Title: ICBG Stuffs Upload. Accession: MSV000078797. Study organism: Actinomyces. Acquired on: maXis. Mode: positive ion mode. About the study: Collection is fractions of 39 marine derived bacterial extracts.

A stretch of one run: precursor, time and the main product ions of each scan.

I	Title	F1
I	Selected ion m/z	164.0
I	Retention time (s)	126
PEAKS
- [69.3,32]
- [98.0,32]
- [98.5,27]
- [107.0,100]
- [108.6,19]
- [112.0,45]
- [115.8,34]
- [116.0,44]
- [120.0,32]
- [120.9,58]
- [125.0,32]
- [134.0,60]
- [134.3,8]
- [134.7,14]
- [134.9,27]
- [135.0,37]
- [136.0,29]
- [136.0,37]
- [136.9,37]
- [138.9,26]
- [143.0,35]
- [152.9,28]
//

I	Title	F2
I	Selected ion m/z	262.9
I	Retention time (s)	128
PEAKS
- [50.0,38]
- [55.1,24]
- [58.7,14]
- [75.8,25]
- [100.2,7]
- [116.7,27]
- [127.0,23]
- [129.0,14]
- [142.9,24]
- [154.0,22]
- [154.9,22]
- [166.0,23]
- [168.9,25]
- [171.0,25]
- [180.0,7]
- [180.9,48]
- [183.0,22]
- [184.9,32]
- [198.9,22]
- [198.9,32]
- [199.1,5]
- [200.9,25]
- [206.9,27]
- [216.9,54]
- [218.0,36]
- [218.9,18]
- [225.4,31]
- [226.9,4]
- [235.0,100]
- [235.9,24]
- [236.9,21]
- [237.9,25]
- [239.5,18]
- [244.9,22]
- [257.9,26]
- [260.9,12]
//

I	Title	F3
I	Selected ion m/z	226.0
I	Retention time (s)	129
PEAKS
- [61.0,26]
- [102.8,39]
- [114.0,49]
- [118.9,53]
- [121.0,44]
- [122.6,41]
- [123.0,46]
- [134.9,49]
- [139.0,100]
- [157.0,40]
- [159.0,36]
- [168.0,48]
- [175.0,34]
- [177.9,43]
- [182.0,33]
- [184.9,55]
- [185.0,45]
- [198.2,55]
//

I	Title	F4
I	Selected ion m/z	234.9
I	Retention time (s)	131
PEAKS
- [64.1,10]
- [74.1,11]
- [77.1,10]
- [82.4,10]
- [101.0,12]
- [105.0,11]
- [116.9,10]
- [116.9,26]
- [121.0,18]
- [121.9,12]
- [122.9,15]
- [132.9,16]
- [134.9,18]
- [135.0,10]
- [143.0,17]
- [151.4,11]
- [153.0,10]
- [164.9,11]
- [168.9,29]
- [172.9,10]
- [178.9,16]
- [180.2,10]
- [180.9,78]
- [186.9,32]
- [192.9,11]
- [194.9,12]
- [195.0,10]
- [198.9,66]
- [199.9,21]
- [200.9,33]
- [203.9,11]
- [208.9,58]
- [210.9,14]
- [216.9,70]
- [218.9,15]
- [235.0,100]
//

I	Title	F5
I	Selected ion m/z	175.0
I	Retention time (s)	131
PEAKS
- [45.7,19]
- [49.6,16]
- [55.6,11]
- [59.4,4]
- [89.9,23]
- [90.2,10]
- [99.6,13]
- [107.1,10]
- [108.0,8]
- [116.0,24]
- [116.9,16]
- [120.0,10]
- [121.0,13]
- [121.0,13]
- [122.9,20]
- [125.5,20]
- [126.0,19]
- [129.0,13]
- [134.9,18]
- [139.0,100]
- [140.0,17]
- [140.8,7]
- [140.9,10]
- [141.0,16]
- [142.5,6]
- [143.1,14]
- [146.0,22]
- [153.0,12]
- [157.0,60]
- [158.0,11]
- [159.0,16]
- [160.5,23]
- [174.7,12]
- [175.0,64]
//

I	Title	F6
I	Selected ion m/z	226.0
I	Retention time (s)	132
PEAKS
- [90.7,54]
- [105.0,49]
- [121.0,74]
- [121.2,13]
- [121.9,21]
- [123.9,40]
- [139.0,36]
- [139.9,33]
- [141.0,35]
- [149.0,49]
- [152.9,33]
- [155.1,37]
- [157.0,82]
- [167.0,20]
- [173.9,33]
- [174.8,18]
- [175.0,54]
- [185.0,100]
- [186.0,39]
- [187.7,13]
- [207.1,26]
//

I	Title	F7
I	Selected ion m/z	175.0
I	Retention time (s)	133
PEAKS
- [54.2,16]
- [91.0,16]
- [100.4,10]
- [107.0,12]
- [107.0,9]
- [112.0,15]
- [116.0,44]
- [116.0,11]
- [116.5,13]
- [116.9,10]
- [117.7,10]
- [118.9,12]
- [120.9,10]
- [122.9,24]
- [123.0,14]
- [125.0,12]
- [125.9,18]
- [127.3,14]
- [127.7,12]
- [132.2,18]
- [134.0,15]
- [134.3,8]
- [134.9,12]
- [136.9,12]
- [137.0,15]
- [139.0,100]
- [139.9,11]
- [141.0,15]
- [144.0,16]
- [145.6,18]
- [157.0,23]
- [158.0,21]
- [159.0,28]
- [159.2,10]
- [160.1,13]
- [175.0,52]
//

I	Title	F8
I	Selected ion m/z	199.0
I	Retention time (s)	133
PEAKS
- [46.8,18]
- [49.1,23]
- [50.0,22]
- [54.2,24]
- [56.9,18]
- [61.5,18]
- [79.8,25]
- [100.1,27]
- [105.5,31]
- [113.4,23]
- [115.1,25]
- [116.9,36]
- [117.0,20]
- [121.0,19]
- [121.0,31]
- [124.3,24]
- [134.9,20]
- [138.9,28]
- [139.0,100]
- [141.0,38]
- [148.9,27]
- [154.4,24]
- [156.5,24]
- [156.9,18]
- [157.0,79]
- [158.0,20]
- [159.0,36]
- [160.0,21]
- [166.0,18]
- [175.0,50]
- [176.0,27]
- [177.0,23]
- [178.0,18]
- [193.0,19]
- [193.0,24]
- [194.9,22]
//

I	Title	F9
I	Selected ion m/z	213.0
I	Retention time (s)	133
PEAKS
- [70.5,20]
- [71.7,20]
- [98.0,80]
- [98.5,25]
- [107.0,100]
- [107.5,28]
- [108.0,30]
- [116.0,19]
- [117.0,28]
- [121.0,21]
- [123.0,26]
- [125.0,30]
- [125.5,31]
- [128.0,30]
- [128.5,19]
- [131.5,21]
- [133.5,27]
- [134.0,69]
- [134.9,24]
- [138.0,18]
- [139.0,40]
- [143.0,23]
- [146.5,21]
- [149.0,21]
- [157.0,22]
- [164.0,27]
- [164.5,28]
- [169.0,22]
- [170.0,22]
- [175.0,20]
- [175.1,19]
- [176.0,23]
- [189.5,25]
- [198.8,20]
- [202.9,21]
- [207.0,23]
//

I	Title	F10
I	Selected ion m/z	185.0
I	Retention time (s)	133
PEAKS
- [47.6,15]
- [78.8,22]
- [80.4,19]
- [89.0,47]
- [92.5,22]
- [98.0,21]
- [98.3,30]
- [102.0,16]
- [107.0,71]
- [107.8,17]
- [108.0,27]
- [112.0,29]
- [116.0,51]
- [116.5,17]
- [116.9,29]
- [117.0,19]
- [118.9,21]
- [120.1,17]
- [125.0,100]
- [126.0,22]
- [134.0,57]
- [134.5,51]
- [134.9,25]
- [135.0,27]
- [136.9,21]
- [139.0,16]
- [143.0,21]
- [145.0,15]
- [146.4,27]
- [153.0,22]
- [155.0,21]
- [157.0,32]
- [171.0,21]
- [173.0,22]
- [173.5,46]
- [174.0,20]
//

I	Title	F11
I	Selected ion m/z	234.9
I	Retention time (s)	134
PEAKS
- [50.8,21]
- [60.8,16]
- [72.8,18]
- [82.6,16]
- [91.9,22]
- [96.8,15]
- [97.2,17]
- [98.0,21]
- [105.0,21]
- [106.9,17]
- [107.0,25]
- [111.9,15]
- [121.0,25]
- [127.9,18]
- [132.9,16]
- [139.0,17]
- [139.0,20]
- [143.0,26]
- [156.4,21]
- [167.0,15]
- [178.9,18]
- [180.9,24]
- [184.5,17]
- [187.0,16]
- [195.7,20]
- [198.9,100]
- [199.4,19]
- [200.9,31]
- [202.9,20]
- [203.9,22]
- [208.9,64]
- [216.7,16]
- [216.9,22]
- [219.9,20]
- [231.9,17]
- [235.0,90]
//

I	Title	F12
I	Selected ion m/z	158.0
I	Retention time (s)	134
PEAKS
- [52.3,26]
- [82.4,12]
- [89.0,43]
- [97.8,25]
- [98.0,100]
- [98.0,5]
- [98.0,21]
- [98.1,17]
- [107.0,66]
- [108.0,47]
- [108.0,5]
- [108.9,34]
- [116.0,71]
- [116.0,12]
- [116.1,12]
- [116.4,11]
- [116.9,39]
- [117.0,37]
- [117.5,30]
- [118.9,18]
- [119.0,30]
- [125.0,72]
- [125.5,68]
- [134.0,52]
- [134.9,68]
- [135.0,30]
- [135.6,27]
- [136.0,37]
- [136.9,34]
- [138.9,28]
- [143.0,79]
- [144.0,30]
- [147.0,30]
- [153.0,23]
//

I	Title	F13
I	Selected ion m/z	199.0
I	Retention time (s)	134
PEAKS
- [51.8,16]
- [54.2,28]
- [58.7,23]
- [72.8,23]
- [78.9,16]
- [80.3,13]
- [93.7,19]
- [94.9,25]
- [99.5,22]
- [106.9,28]
- [107.0,21]
- [113.9,16]
- [116.9,26]
- [121.0,24]
- [121.4,15]
- [122.9,17]
- [123.7,13]
- [128.9,23]
- [134.9,28]
- [139.0,57]
- [139.0,24]
- [139.9,19]
- [141.0,67]
- [146.9,16]
- [150.9,33]
- [152.9,24]
- [157.0,41]
- [157.0,29]
- [158.0,22]
- [159.0,24]
- [175.0,100]
- [175.8,17]
- [176.0,16]
- [176.0,18]
- [177.0,38]
- [177.0,11]
//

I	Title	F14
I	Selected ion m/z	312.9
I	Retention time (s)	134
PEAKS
- [103.5,20]
- [112.4,11]
- [134.9,18]
- [144.7,20]
- [144.8,11]
- [156.9,22]
- [162.1,17]
- [175.0,19]
- [179.3,20]
- [182.0,19]
- [197.3,24]
- [209.9,14]
- [214.9,19]
- [227.9,20]
- [236.0,16]
- [240.9,10]
- [241.9,18]
- [248.9,15]
- [258.9,30]
- [260.9,14]
- [261.9,12]
- [263.9,19]
- [267.9,13]
- [270.4,20]
- [273.9,17]
- [276.9,50]
- [276.9,18]
- [278.9,36]
- [279.9,14]
- [282.9,15]
- [286.9,15]
- [289.9,19]
- [294.9,100]
- [295.9,17]
- [296.9,22]
- [312.9,20]
//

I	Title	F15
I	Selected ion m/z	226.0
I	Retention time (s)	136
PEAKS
- [85.5,4]
- [90.2,38]
- [104.7,22]
- [104.9,34]
- [105.0,34]
- [121.0,37]
- [121.0,50]
- [139.0,79]
- [157.0,33]
- [159.0,28]
- [160.9,45]
- [169.9,33]
- [173.9,38]
- [174.0,41]
- [175.0,100]
- [177.0,35]
- [178.9,38]
- [180.9,35]
- [184.9,27]
- [185.0,32]
//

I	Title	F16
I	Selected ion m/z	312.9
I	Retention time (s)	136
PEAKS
- [104.3,17]
- [198.0,21]
- [206.9,30]
- [210.9,33]
- [221.9,32]
- [222.4,30]
- [227.9,20]
- [227.9,20]
- [235.0,23]
- [236.9,26]
- [237.8,23]
- [243.9,30]
- [244.9,29]
- [253.4,29]
- [258.9,37]
- [259.9,18]
- [260.9,33]
- [261.9,38]
- [264.9,26]
- [269.9,33]
- [272.4,32]
- [273.9,60]
- [276.9,71]
- [276.9,14]
- [277.9,16]
- [277.9,25]
- [279.9,23]
- [286.1,29]
- [286.9,22]
- [288.9,17]
- [292.4,46]
- [294.9,100]
- [295.9,21]
- [296.9,24]
- [299.9,27]
- [312.9,27]
//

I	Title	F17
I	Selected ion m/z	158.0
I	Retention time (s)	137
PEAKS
- [53.5,20]
- [64.2,23]
- [73.9,21]
- [81.5,12]
- [82.7,21]
- [84.1,18]
- [89.0,24]
- [89.5,23]
- [98.0,64]
- [99.4,12]
- [107.0,67]
- [108.0,32]
- [108.5,22]
- [116.0,59]
- [116.5,27]
- [116.9,100]
- [116.9,25]
- [117.9,25]
- [120.9,19]
- [121.9,47]
- [125.0,34]
- [125.1,11]
- [125.5,26]
- [126.0,23]
- [134.0,51]
- [134.5,18]
- [134.5,31]
- [134.9,21]
- [135.0,26]
- [136.9,22]
- [138.9,20]
- [139.0,22]
- [145.0,13]
- [149.0,27]
- [152.9,44]
- [158.0,14]
//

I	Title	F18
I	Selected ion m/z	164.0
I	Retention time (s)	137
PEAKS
- [59.2,12]
- [89.0,34]
- [90.0,40]
- [98.0,36]
- [107.0,23]
- [120.9,36]
- [125.0,34]
- [126.0,30]
- [128.4,20]
- [134.0,100]
- [134.2,7]
- [134.5,23]
- [134.9,32]
- [135.0,11]
- [139.0,25]
- [143.0,35]
- [143.5,33]
- [144.0,27]
- [149.3,25]
- [153.0,25]
- [164.2,11]
//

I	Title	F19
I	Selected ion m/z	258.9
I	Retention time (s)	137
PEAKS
- [100.9,37]
- [102.9,52]
- [134.0,62]
- [134.5,65]
- [134.9,40]
- [139.0,45]
- [142.1,55]
- [144.0,48]
- [151.9,41]
- [164.1,77]
- [165.0,33]
- [168.4,60]
- [177.1,34]
- [177.9,44]
- [194.9,100]
- [197.9,34]
- [198.9,90]
- [199.0,51]
- [200.9,76]
- [201.0,43]
- [202.9,54]
- [208.9,48]
- [211.1,45]
- [212.9,54]
- [214.4,49]
- [215.9,48]
- [216.9,53]
- [216.9,48]
- [218.9,52]
- [234.9,100]
- [235.9,61]
- [236.9,41]
- [244.9,56]
- [252.9,55]
- [255.0,42]
- [258.9,80]
//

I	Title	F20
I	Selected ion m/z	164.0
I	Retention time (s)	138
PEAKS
- [77.6,3]
- [88.3,21]
- [98.0,19]
- [99.0,21]
- [99.0,10]
- [99.3,7]
- [104.0,20]
- [105.7,10]
- [107.0,20]
- [107.2,5]
- [107.5,5]
- [110.4,16]
- [114.5,13]
- [116.0,20]
- [116.5,5]
- [116.9,33]
- [117.0,22]
- [120.9,17]
- [125.0,39]
- [134.0,24]
- [134.5,22]
- [134.6,4]
- [134.9,100]
- [135.5,16]
- [136.0,8]
- [137.0,13]
- [143.0,19]
- [143.5,16]
- [143.7,14]
- [144.8,7]
- [154.5,18]
- [156.0,19]
- [157.0,20]
- [162.0,13]
//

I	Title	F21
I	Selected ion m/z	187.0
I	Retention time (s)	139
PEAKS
- [51.2,48]
- [56.6,45]
- [99.0,27]
- [101.0,30]
- [102.4,24]
- [105.0,34]
- [105.9,50]
- [107.0,50]
- [107.5,49]
- [109.2,19]
- [116.0,39]
- [116.5,35]
- [116.9,34]
- [118.0,31]
- [123.0,32]
- [125.0,39]
- [125.5,83]
- [134.0,39]
- [134.5,100]
- [134.9,34]
- [135.0,39]
- [136.0,7]
- [136.4,17]
- [137.0,43]
- [138.1,25]
- [140.0,34]
- [143.0,39]
- [143.5,48]
- [148.9,13]
- [153.0,34]
- [157.0,38]
- [158.0,34]
- [163.1,33]
- [173.5,39]
//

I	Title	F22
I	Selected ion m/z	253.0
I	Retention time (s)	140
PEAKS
- [84.5,21]
- [121.8,19]
- [130.9,17]
- [136.9,16]
- [140.9,20]
- [146.6,25]
- [155.6,23]
- [158.9,22]
- [165.9,17]
- [167.9,18]
- [168.0,19]
- [168.9,31]
- [175.0,20]
- [180.9,34]
- [181.7,22]
- [183.9,17]
- [183.9,21]
- [186.9,31]
- [190.4,18]
- [194.0,17]
- [198.9,81]
- [199.4,21]
- [199.9,30]
- [200.9,19]
- [208.9,21]
- [210.3,16]
- [216.9,36]
- [217.9,35]
- [229.9,18]
- [234.0,17]
- [235.0,100]
- [242.0,18]
- [242.9,17]
- [249.4,17]
- [252.8,19]
- [253.0,33]
//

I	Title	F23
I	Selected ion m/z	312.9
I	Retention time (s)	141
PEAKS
- [46.2,19]
- [49.3,28]
- [111.2,26]
- [138.2,34]
- [151.7,23]
- [193.4,26]
- [196.9,26]
- [199.1,23]
- [208.9,19]
- [209.0,31]
- [228.9,49]
- [238.9,21]
- [246.9,39]
- [251.9,24]
- [258.9,24]
- [260.9,32]
- [263.9,29]
- [269.9,28]
- [270.4,32]
- [272.4,39]
- [276.9,100]
- [277.0,29]
- [277.9,32]
- [278.9,34]
- [278.9,27]
- [291.0,30]
- [293.1,25]
- [293.9,28]
- [294.9,56]
- [295.0,26]
- [295.2,28]
- [295.4,26]
- [295.9,23]
- [296.9,51]
- [298.9,20]
- [312.9,21]
//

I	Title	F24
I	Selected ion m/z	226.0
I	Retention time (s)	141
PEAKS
- [58.0,70]
- [88.8,64]
- [100.9,57]
- [105.0,47]
- [118.9,17]
- [121.0,46]
- [134.9,42]
- [139.0,57]
- [145.6,37]
- [146.0,48]
- [157.0,51]
- [160.2,16]
- [162.1,64]
- [173.9,54]
- [175.0,100]
- [183.9,46]
- [185.0,98]
- [199.0,52]
- [200.4,67]
- [200.9,48]
//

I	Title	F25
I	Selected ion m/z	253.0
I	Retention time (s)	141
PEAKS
- [51.6,10]
- [59.6,15]
- [99.4,11]
- [107.5,11]
- [114.2,10]
- [116.9,11]
- [149.7,12]
- [149.9,18]
- [151.9,11]
- [157.0,11]
- [173.1,14]
- [175.9,11]
- [178.0,11]
- [179.2,11]
- [180.9,18]
- [181.9,19]
- [183.9,17]
- [186.9,11]
- [198.9,100]
- [199.9,16]
- [200.9,13]
- [203.9,18]
- [204.9,11]
- [208.9,20]
- [209.4,10]
- [213.9,11]
- [216.9,53]
- [218.9,19]
- [230.9,10]
- [234.9,84]
- [235.9,10]
- [236.0,13]
- [237.0,11]
- [239.9,12]
- [249.0,10]
- [253.0,16]
//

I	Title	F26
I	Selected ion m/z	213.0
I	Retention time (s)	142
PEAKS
- [77.5,24]
- [89.0,38]
- [92.0,30]
- [97.2,26]
- [98.0,28]
- [100.0,34]
- [107.0,26]
- [107.5,33]
- [116.0,38]
- [116.5,30]
- [116.9,29]
- [121.0,25]
- [123.0,29]
- [125.0,29]
- [127.9,32]
- [134.0,55]
- [134.1,25]
- [134.6,31]
- [134.9,32]
- [136.4,26]
- [137.9,32]
- [143.0,100]
- [144.0,32]
- [153.0,27]
- [155.5,34]
- [155.9,22]
- [163.5,26]
- [163.9,29]
- [164.4,31]
- [167.0,30]
- [173.0,24]
- [175.0,28]
- [176.9,29]
- [178.9,23]
- [185.4,29]
- [194.9,26]
//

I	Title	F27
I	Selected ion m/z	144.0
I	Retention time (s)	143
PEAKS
- [75.4,43]
- [81.2,38]
- [89.0,36]
- [89.1,39]
- [92.6,34]
- [98.0,27]
- [108.0,41]
- [108.2,18]
- [113.1,33]
- [116.0,38]
- [116.9,18]
- [116.9,75]
- [118.7,13]
- [119.0,35]
- [120.9,28]
- [125.0,74]
- [134.0,62]
- [134.9,100]
- [135.3,11]
- [138.9,25]
//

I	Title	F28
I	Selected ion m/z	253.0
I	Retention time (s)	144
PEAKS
- [53.5,20]
- [93.1,21]
- [109.2,19]
- [116.9,21]
- [117.6,21]
- [146.0,23]
- [147.2,22]
- [147.5,24]
- [149.9,22]
- [158.9,21]
- [165.9,29]
- [168.9,21]
- [171.4,27]
- [173.8,25]
- [174.9,25]
- [180.9,45]
- [181.9,25]
- [186.5,20]
- [190.4,23]
- [193.9,20]
- [194.9,29]
- [198.9,100]
- [199.9,33]
- [200.9,19]
- [200.9,19]
- [208.9,47]
- [216.9,98]
- [218.9,21]
- [226.1,19]
- [232.4,21]
- [234.9,57]
- [236.9,23]
- [237.0,32]
- [248.9,22]
- [250.9,30]
- [253.0,62]
//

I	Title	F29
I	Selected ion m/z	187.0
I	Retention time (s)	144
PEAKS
- [78.2,34]
- [79.7,37]
- [98.0,86]
- [99.0,23]
- [99.6,30]
- [109.0,34]
- [110.0,41]
- [116.0,34]
- [116.9,44]
- [117.0,40]
- [118.9,50]
- [121.0,100]
- [122.9,30]
- [125.0,40]
- [126.0,48]
- [134.0,41]
- [134.5,44]
- [135.5,33]
- [135.9,50]
- [137.0,50]
- [138.9,34]
- [153.0,36]
- [157.0,39]
- [162.0,50]
- [173.5,37]
//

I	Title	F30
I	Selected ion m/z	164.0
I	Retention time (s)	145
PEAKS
- [47.8,22]
- [89.0,33]
- [90.0,36]
- [95.6,29]
- [98.0,41]
- [99.1,19]
- [107.0,45]
- [108.5,35]
- [115.1,6]
- [116.0,75]
- [116.9,27]
- [121.9,23]
- [125.0,100]
- [134.0,37]
- [134.5,40]
- [135.4,11]
- [135.5,31]
- [143.0,53]
- [145.3,7]
- [146.0,29]
- [153.0,38]
- [157.0,23]
//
